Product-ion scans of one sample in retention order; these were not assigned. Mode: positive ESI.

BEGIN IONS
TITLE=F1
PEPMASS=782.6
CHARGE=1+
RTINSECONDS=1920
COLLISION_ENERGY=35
364.2 19
502.5 45
520.5 44
534.6 33
669.5 19
684.6 68
696.7 34
719.2 37
723.4 100
726.9 48
735.7 45
736.6 39
764.3 36
774.0 37
END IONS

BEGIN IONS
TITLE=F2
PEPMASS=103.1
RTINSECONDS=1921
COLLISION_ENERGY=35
59.9 100
81.8 62
90.7 29
END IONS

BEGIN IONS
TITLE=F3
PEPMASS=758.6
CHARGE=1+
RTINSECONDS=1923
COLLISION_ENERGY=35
227.0 48
281.1 99
298.7 52
341.1 66
344.9 64
352.2 57
440.5 44
496.7 53
502.5 100
503.2 61
595.5 94
646.9 76
673.5 47
722.4 44
END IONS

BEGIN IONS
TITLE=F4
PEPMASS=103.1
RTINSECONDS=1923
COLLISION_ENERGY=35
59.9 100
81.8 75
82.6 3
90.7 40
91.3 2
END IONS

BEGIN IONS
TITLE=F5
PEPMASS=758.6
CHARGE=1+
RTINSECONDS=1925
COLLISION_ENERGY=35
281.1 57
282.3 29
503.6 30
641.3 43
646.7 75
647.8 43
659.6 71
660.7 42
671.6 30
689.6 46
713.0 56
723.5 30
739.2 100
740.3 59
END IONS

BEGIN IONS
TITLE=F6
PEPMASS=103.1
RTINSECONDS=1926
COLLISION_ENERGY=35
59.9 100
81.8 68
90.7 45
99.9 3
END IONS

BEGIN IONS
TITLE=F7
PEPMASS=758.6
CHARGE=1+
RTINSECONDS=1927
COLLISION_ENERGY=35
281.2 63
500.2 46
502.9 91
573.1 52
645.5 91
647.8 85
659.6 63
711.6 54
712.9 49
736.7 100
738.4 43
740.4 84
741.5 52
745.5 69
END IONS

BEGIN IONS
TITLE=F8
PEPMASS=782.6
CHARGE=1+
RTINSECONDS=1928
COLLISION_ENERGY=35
330.2 9
331.2 17
502.5 21
520.4 22
612.1 15
650.1 14
688.5 17
698.0 23
719.6 13
723.5 100
736.3 43
739.5 17
761.8 41
764.5 12
END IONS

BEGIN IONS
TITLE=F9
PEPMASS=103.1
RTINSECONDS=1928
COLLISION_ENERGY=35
59.9 100
81.8 78
82.5 2
90.8 48
99.8 2
END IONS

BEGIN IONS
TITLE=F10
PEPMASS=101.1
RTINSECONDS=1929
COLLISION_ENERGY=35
57.0 2
58.9 50
59.9 100
89.4 2
END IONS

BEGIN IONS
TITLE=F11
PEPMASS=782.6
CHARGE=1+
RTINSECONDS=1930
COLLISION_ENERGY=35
376.2 15
461.6 26
502.4 18
576.3 13
604.3 20
620.4 28
621.5 12
676.6 19
679.1 20
690.4 13
697.9 12
722.6 14
723.4 100
764.7 11
END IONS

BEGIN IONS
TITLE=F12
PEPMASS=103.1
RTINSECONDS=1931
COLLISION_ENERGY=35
60.0 100
81.8 80
82.6 3
90.7 47
END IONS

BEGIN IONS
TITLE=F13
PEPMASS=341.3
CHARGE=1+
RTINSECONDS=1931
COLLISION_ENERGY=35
121.1 2
135.1 4
147.1 2
209.3 2
245.3 3
247.2 3
295.3 3
299.3 3
305.3 3
323.3 100
341.2 2
END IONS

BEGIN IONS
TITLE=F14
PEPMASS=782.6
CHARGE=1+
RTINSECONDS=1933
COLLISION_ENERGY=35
273.1 38
502.8 47
520.3 15
577.7 21
599.2 23
599.8 16
697.6 70
702.4 22
714.0 30
715.0 21
722.4 20
723.4 66
735.3 15
736.5 100
END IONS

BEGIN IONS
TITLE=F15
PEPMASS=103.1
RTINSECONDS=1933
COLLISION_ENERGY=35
59.9 100
81.8 71
90.7 45
99.7 2
END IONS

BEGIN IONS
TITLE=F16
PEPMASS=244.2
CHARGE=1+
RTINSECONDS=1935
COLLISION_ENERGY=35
226.3 100
227.2 3
END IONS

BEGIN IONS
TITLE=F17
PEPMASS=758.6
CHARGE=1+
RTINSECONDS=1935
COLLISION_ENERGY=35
281.3 96
428.8 27
485.5 54
502.6 96
503.3 73
643.5 43
646.7 58
658.7 41
697.8 39
712.3 57
726.3 35
734.8 37
739.3 40
740.6 100
END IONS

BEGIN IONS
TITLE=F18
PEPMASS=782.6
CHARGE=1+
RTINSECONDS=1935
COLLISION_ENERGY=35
388.2 10
485.0 37
520.5 38
582.1 26
590.2 14
598.8 9
640.9 41
646.0 10
670.4 11
696.8 21
719.0 26
723.4 100
735.5 49
736.4 11
END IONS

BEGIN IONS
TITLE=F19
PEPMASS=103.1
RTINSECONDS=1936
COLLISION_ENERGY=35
59.9 100
81.9 74
90.7 48
END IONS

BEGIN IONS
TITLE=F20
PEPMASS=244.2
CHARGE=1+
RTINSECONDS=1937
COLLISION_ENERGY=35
226.2 100
227.2 5
END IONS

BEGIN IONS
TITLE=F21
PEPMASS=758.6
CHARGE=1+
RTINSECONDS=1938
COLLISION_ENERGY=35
281.3 94
359.0 35
428.7 33
443.6 22
502.4 36
503.4 67
573.5 86
588.5 35
616.6 42
646.6 91
673.6 100
722.5 51
740.2 45
740.9 23
END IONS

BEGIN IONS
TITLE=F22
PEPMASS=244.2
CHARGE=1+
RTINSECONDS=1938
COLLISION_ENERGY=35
227.2 100
END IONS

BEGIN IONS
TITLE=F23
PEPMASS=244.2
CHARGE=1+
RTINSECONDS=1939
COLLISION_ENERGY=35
226.2 100
227.2 5
END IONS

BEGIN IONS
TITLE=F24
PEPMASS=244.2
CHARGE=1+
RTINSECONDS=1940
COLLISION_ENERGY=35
227.2 100
END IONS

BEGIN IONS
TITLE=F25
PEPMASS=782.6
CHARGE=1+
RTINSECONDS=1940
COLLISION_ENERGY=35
401.1 11
481.3 7
520.3 10
527.5 9
599.5 15
653.2 6
684.6 8
696.4 19
723.4 100
729.2 19
736.5 6
741.1 7
754.7 12
764.7 7
END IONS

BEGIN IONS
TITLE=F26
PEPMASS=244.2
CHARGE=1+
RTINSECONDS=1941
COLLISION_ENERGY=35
226.2 100
227.3 5
END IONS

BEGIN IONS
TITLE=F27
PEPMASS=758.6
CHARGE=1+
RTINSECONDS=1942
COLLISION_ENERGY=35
281.2 100
442.3 24
478.8 31
502.5 48
589.3 24
594.8 26
646.7 67
660.5 57
662.1 20
673.0 68
723.1 27
736.5 19
737.9 26
740.6 53
END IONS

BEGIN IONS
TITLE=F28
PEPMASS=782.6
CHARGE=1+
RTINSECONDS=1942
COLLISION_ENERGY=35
309.2 19
345.1 21
498.6 38
502.5 70
597.5 56
599.5 38
613.6 64
629.0 25
639.3 43
647.1 83
722.8 32
723.6 82
736.8 25
763.5 100
END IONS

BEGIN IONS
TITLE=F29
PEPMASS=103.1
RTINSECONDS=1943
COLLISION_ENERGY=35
59.9 100
81.8 69
90.7 42
99.9 3
END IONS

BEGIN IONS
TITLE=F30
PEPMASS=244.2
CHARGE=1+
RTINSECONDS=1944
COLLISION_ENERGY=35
225.2 4
226.2 100
227.2 5
END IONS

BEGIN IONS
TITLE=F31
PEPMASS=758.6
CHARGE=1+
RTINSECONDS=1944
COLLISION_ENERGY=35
281.1 51
341.1 17
502.7 43
573.9 26
618.0 27
646.5 100
660.5 25
685.5 15
711.7 12
715.5 15
716.8 17
722.4 43
740.4 52
741.3 15
END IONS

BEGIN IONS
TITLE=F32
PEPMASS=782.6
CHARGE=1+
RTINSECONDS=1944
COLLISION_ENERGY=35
458.4 28
467.5 25
502.3 48
520.2 37
527.4 26
592.4 42
598.7 25
684.9 23
685.6 25
697.8 21
722.9 52
723.6 92
736.7 100
745.0 40
END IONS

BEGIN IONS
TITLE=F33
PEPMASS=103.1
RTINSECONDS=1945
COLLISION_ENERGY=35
59.9 100
81.8 73
82.7 3
90.7 50
91.6 2
END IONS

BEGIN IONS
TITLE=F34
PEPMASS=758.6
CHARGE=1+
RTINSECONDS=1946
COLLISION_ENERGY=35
281.3 82
469.3 44
481.1 35
497.5 37
502.8 71
573.1 60
645.7 48
646.6 40
647.6 100
693.9 56
695.9 50
711.1 69
739.4 49
740.9 58
END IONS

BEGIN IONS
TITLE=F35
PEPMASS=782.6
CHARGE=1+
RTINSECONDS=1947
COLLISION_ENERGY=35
502.6 37
575.3 17
585.9 14
608.2 14
611.8 13
697.6 14
704.8 20
718.9 45
723.6 100
732.9 13
736.5 15
746.6 12
761.9 16
764.2 30
END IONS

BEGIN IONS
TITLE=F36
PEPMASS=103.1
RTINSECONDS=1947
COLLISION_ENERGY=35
59.9 100
81.8 83
90.7 44
END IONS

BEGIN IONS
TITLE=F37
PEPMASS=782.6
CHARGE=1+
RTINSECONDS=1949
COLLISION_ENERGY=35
469.4 23
500.5 17
502.3 77
520.3 37
592.3 16
598.5 27
599.5 22
653.1 23
681.2 24
722.2 27
723.4 100
764.3 72
765.1 95
773.1 59
END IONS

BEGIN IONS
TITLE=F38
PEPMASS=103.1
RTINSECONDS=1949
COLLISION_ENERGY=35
60.0 100
81.8 85
82.5 4
90.7 52
END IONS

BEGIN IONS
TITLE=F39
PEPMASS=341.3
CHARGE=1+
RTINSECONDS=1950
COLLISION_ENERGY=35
107.1 3
109.1 3
121.1 4
135.2 4
161.2 2
247.3 5
295.4 3
305.3 4
323.3 100
341.2 4
END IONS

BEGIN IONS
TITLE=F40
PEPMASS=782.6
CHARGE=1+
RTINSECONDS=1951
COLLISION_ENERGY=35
301.4 10
310.6 10
409.6 34
452.4 10
502.5 100
537.8 12
581.2 9
582.8 13
670.8 12
689.6 11
695.6 23
696.8 34
723.2 59
764.0 62
END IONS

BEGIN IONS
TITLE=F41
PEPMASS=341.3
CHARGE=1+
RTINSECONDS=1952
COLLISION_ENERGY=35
109.2 3
121.0 2
135.1 3
161.0 2
247.3 5
295.3 2
299.3 2
305.3 4
323.2 100
341.3 2
END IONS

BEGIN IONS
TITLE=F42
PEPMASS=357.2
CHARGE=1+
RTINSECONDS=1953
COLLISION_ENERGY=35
245.4 5
263.3 3
311.1 4
321.4 11
339.3 100
END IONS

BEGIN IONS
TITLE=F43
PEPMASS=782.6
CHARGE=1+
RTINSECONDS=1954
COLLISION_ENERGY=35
397.4 19
413.6 16
502.5 29
534.7 18
598.4 16
640.1 17
656.8 14
684.4 31
695.5 17
697.1 100
702.6 22
723.6 91
751.5 14
764.5 14
END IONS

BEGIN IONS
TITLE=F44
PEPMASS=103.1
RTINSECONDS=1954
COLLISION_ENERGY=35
60.0 100
81.8 76
90.7 48
END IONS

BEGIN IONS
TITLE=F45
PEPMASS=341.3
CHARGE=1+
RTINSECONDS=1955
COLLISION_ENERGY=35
109.1 2
121.1 4
123.1 2
135.1 3
161.2 3
209.2 3
247.4 4
295.3 3
305.3 4
323.3 100
341.3 3
END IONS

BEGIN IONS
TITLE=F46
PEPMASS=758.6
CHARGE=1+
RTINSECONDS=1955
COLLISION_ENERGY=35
281.0 23
367.1 18
394.5 20
428.9 19
430.2 19
497.6 15
503.1 30
587.7 25
647.6 100
673.7 38
677.7 27
687.3 18
691.1 27
741.2 45
END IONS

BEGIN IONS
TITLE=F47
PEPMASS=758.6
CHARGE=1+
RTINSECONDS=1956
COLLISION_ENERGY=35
281.1 60
323.3 29
347.5 31
429.2 56
496.2 39
497.6 32
502.7 70
645.1 47
659.5 52
699.5 38
710.9 47
739.1 94
740.3 100
741.2 67
END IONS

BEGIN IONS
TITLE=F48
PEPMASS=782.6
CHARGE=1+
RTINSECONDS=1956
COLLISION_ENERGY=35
315.0 21
470.4 11
478.1 11
484.4 11
501.3 26
502.5 32
520.3 13
598.2 11
639.8 20
696.6 64
697.6 13
723.5 100
735.6 12
765.7 12
END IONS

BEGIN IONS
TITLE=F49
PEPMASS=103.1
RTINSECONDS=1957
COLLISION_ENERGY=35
59.9 100
81.8 71
90.7 40
99.8 2
END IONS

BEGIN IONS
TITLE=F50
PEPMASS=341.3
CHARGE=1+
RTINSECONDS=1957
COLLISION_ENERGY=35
121.0 3
135.1 2
245.3 2
247.4 5
295.3 2
299.4 2
305.3 4
323.4 100
END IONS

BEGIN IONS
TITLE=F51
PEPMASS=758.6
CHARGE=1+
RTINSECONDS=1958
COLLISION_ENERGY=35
281.3 100
429.3 46
502.7 67
558.3 44
573.5 50
601.6 46
617.4 44
645.6 61
659.7 60
713.6 44
715.7 45
722.2 48
740.2 45
741.3 60
END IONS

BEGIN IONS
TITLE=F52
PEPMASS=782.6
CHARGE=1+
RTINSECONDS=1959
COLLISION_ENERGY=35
386.4 23
431.6 16
590.3 16
640.1 33
667.3 57
684.7 33
719.1 18
723.2 100
736.5 75
746.1 29
760.5 36
764.2 18
765.2 26
766.1 24
END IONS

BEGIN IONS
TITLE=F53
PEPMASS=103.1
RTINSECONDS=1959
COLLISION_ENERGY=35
59.9 100
81.8 93
90.7 52
END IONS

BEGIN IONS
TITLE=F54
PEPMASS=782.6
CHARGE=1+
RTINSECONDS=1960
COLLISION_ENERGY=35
335.5 24
503.2 100
521.1 40
527.2 27
649.9 22
651.9 35
678.1 20
697.5 16
707.3 17
709.4 17
720.2 33
724.5 38
737.2 46
765.8 34
END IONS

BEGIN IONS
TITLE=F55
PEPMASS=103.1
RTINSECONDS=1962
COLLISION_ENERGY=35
59.9 100
81.8 61
82.5 2
90.7 31
99.9 2
END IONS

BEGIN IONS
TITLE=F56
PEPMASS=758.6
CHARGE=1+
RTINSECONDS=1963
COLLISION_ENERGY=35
281.2 67
478.9 27
496.5 46
503.3 32
520.9 29
646.5 60
647.7 63
673.6 32
696.2 27
710.5 31
711.6 39
725.5 67
739.2 100
741.3 77
END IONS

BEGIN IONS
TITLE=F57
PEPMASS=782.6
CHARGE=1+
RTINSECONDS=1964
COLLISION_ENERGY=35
279.5 19
351.3 27
479.8 17
526.4 34
543.5 16
641.6 21
684.5 22
698.2 18
719.4 35
722.3 35
723.4 100
736.0 98
746.5 28
764.9 19
END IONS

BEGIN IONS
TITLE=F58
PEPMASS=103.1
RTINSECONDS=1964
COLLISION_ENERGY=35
60.0 100
81.9 84
90.8 41
END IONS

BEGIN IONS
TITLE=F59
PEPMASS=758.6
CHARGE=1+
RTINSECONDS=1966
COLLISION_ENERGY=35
281.2 83
351.3 39
371.9 51
429.1 42
502.6 100
645.5 45
647.6 48
658.4 41
712.9 37
721.7 41
738.6 49
739.5 59
740.5 52
741.4 60
END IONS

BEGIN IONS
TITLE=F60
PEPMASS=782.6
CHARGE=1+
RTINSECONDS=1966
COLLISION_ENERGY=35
334.3 20
353.6 20
432.4 43
459.6 19
502.6 42
520.0 64
520.7 27
540.5 25
568.3 20
599.7 58
641.2 44
668.0 23
723.3 100
735.8 77
END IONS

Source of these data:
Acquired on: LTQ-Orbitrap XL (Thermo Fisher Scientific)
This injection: blank or medium control
Study: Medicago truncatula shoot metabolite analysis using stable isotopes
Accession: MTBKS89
